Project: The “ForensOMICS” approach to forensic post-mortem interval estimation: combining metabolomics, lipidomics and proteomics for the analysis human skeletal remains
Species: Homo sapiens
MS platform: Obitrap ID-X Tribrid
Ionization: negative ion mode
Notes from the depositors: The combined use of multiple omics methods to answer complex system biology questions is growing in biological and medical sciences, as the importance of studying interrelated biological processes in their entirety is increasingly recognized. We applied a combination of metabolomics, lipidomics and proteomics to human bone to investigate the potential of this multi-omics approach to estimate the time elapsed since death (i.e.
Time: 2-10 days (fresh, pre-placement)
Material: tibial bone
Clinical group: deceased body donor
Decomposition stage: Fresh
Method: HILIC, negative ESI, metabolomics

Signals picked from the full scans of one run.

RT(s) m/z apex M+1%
175 676.462 3.6e4 -
175 696.444 3.5e4 -
175 783.427 3.5e4 -
175 405.335 3.3e4 -
175 736.373 3.1e4 -
175 433.330 2.8e4 -
175 380.064 2.8e4 -
176 588.895 1.4e5 -
176 594.852 1.3e5 -
176 593.426 1.1e5 42
176 522.354 1.0e5 46
176 485.336 1.0e5 -
176 452.860 9.5e4 -
176 600.373 9.3e4 -
176 618.350 8.6e4 -
176 572.341 8.5e4 -
176 487.341 8.4e4 -
176 425.336 7.4e4 -
176 615.460 7.2e4 58
176 435.321 6.9e4 -
176 521.325 6.6e4 54
176 688.389 6.6e4 -
176 456.331 6.0e4 -
176 524.367 5.4e4 -
176 571.334 5.3e4 -
176 641.477 4.9e4 -
176 555.351 4.9e4 -
176 581.426 4.8e4 -
176 644.195 4.4e4 -
176 395.200 3.9e4 -
176 511.282 3.7e4 -
176 385.305 3.5e4 -
176 791.418 3.4e4 -
176 564.326 3.4e4 -
176 642.194 3.3e4 -
176 627.409 3.1e4 -
176 639.460 3.0e4 -
176 532.821 3.0e4 -
176 362.939 3.0e4 -
176 439.282 1.0e5 -
176 465.339 6.6e4 -
176 541.372 6.4e4 -
176 642.375 6.0e4 -
176 488.343 5.7e4 -
176 661.398 4.5e4 -
177 449.269 5.6e4 33
177 753.622 5.0e4 -
177 431.190 5.0e4 -
177 702.479 4.8e4 -
177 658.505 4.8e4 -
177 423.321 4.7e4 -
177 492.314 3.8e4 33
177 564.388 3.6e4 -
177 774.483 3.5e4 -
177 607.441 3.1e4 -
177 484.263 3.1e4 -
177 498.345 2.9e4 -
178 411.268 7.1e4 -
178 387.284 6.9e4 -
178 486.343 6.5e4 -
178 441.278 5.9e4 37
178 728.494 5.8e4 -
178 396.846 5.7e4 -
178 586.324 4.6e4 -
178 709.487 4.2e4 -
178 559.305 3.9e4 -
178 413.265 3.6e4 -
178 409.289 3.1e4 -
178 513.363 3.1e4 -
178 366.224 3.0e4 -
178 697.447 3.0e4 -
178 534.282 2.9e4 -
178 549.221 2.9e4 -
178 395.264 1.1e5 -
178 561.301 6.7e4 -
178 606.321 5.4e4 -
178 396.257 4.5e4 -
178 649.370 4.5e4 -
178 365.244 4.1e4 -
178 440.283 4.0e4 -
178 1114.013 3.9e4 -
178 370.158 3.8e4 -
179 387.201 7.7e4 35
179 403.262 7.5e4 35
179 438.287 5.3e4 -
179 650.366 4.2e4 49
179 369.172 1.2e5 30
179 411.321 7.8e4 33
179 475.352 3.7e4 -
179 522.389 3.2e4 -
179 624.431 2.9e4 -
180 537.377 1.5e5 39
180 416.281 7.2e4 -
180 387.095 4.5e4 -
180 645.127 5.1e4 53
181 391.260 1.1e5 33
181 467.335 5.0e4 -
181 672.147 3.0e4 -
182 582.375 3.8e4 -
183 375.273 3.1e4 -
183 451.352 5.9e4 33
183 409.305 5.3e4 27
184 796.586 3.3e4 54
184 468.340 3.0e4 -
185 668.274 6.8e4 26
185 736.261 5.7e4 -
186 401.289 1.1e5 26
186 600.287 1.0e5 29
186 490.328 5.3e4 -
186 495.366 4.9e4 -
186 719.561 4.3e4 63
186 929.574 3.9e4 48
186 584.262 3.3e4 -
186 622.368 3.1e4 -
186 435.346 3.1e4 -
186 510.389 2.9e4 -
186 804.248 2.8e4 -
186 449.338 3.5e4 36
187 805.173 4.6e4 -
187 967.565 3.4e4 91
188 530.368 6.0e4 -
188 881.170 5.0e4 75
188 977.594 4.2e4 76
188 994.584 3.8e4 60
188 477.357 2.9e4 -
188 655.418 7.1e4 37
188 504.863 2.9e4 -
189 1091.571 3.4e4 -
189 806.173 3.4e4 -
189 493.333 1.1e5 29
189 395.187 6.3e4 37
189 385.294 4.4e4 -
189 627.536 4.2e4 42
189 774.375 3.4e4 -
189 553.394 3.1e4 -
189 697.407 3.1e4 55
189 658.287 3.0e4 43
191 466.327 8.8e4 -
191 656.882 4.2e4 -
191 726.384 6.6e4 -
191 517.297 4.1e4 -
191 448.848 2.8e4 -
192 605.334 3.9e4 -
192 380.861 3.1e4 -
193 559.344 9.9e4 -
193 582.878 6.3e4 -
193 537.320 4.1e4 -
195 567.460 4.1e4 -
195 684.337 3.9e4 -
195 469.911 3.2e4 -
195 635.302 7.6e4 43
196 521.325 9.9e4 42
196 656.822 4.8e4 -
196 650.865 3.9e4 -
196 579.424 3.0e4 -
196 412.121 7.7e4 27
196 661.463 3.7e4 -
196 642.411 3.2e4 -
196 437.314 3.0e4 -
196 589.369 2.9e4 -
197 445.258 7.8e4 33
197 731.328 4.5e4 -
197 560.346 4.2e4 -
197 516.836 2.9e4 -
197 507.349 2.9e4 -
198 538.317 2.9e4 -
199 772.373 1.2e5 60
199 730.327 6.6e4 -
199 557.455 5.7e4 39
199 677.431 5.1e4 52
199 553.329 4.7e4 48
199 625.150 3.4e4 -
199 646.854 3.0e4 -
199 639.354 7.2e4 43
199 456.342 4.2e4 -
199 607.324 4.1e4 -
199 444.889 2.9e4 84
199 601.328 2.8e4 -
199 413.336 2.8e4 -
200 555.351 3.9e4 -
200 501.145 2.9e4 -
200 454.326 2.8e4 -
201 504.342 4.5e4 37
201 753.156 4.2e4 -
201 531.343 3.5e4 -
201 427.307 3.4e4 -
201 551.235 2.9e4 -
202 487.352 1.1e5 43
202 688.505 7.1e4 -
202 650.455 7.0e4 57
202 485.336 6.3e4 27
202 463.325 5.2e4 30
202 404.289 4.7e4 -
202 429.323 4.4e4 -
202 643.491 4.3e4 46
202 644.380 4.1e4 48
202 759.173 3.7e4 -
202 923.434 3.1e4 -
202 698.458 3.0e4 -
202 558.362 3.0e4 -
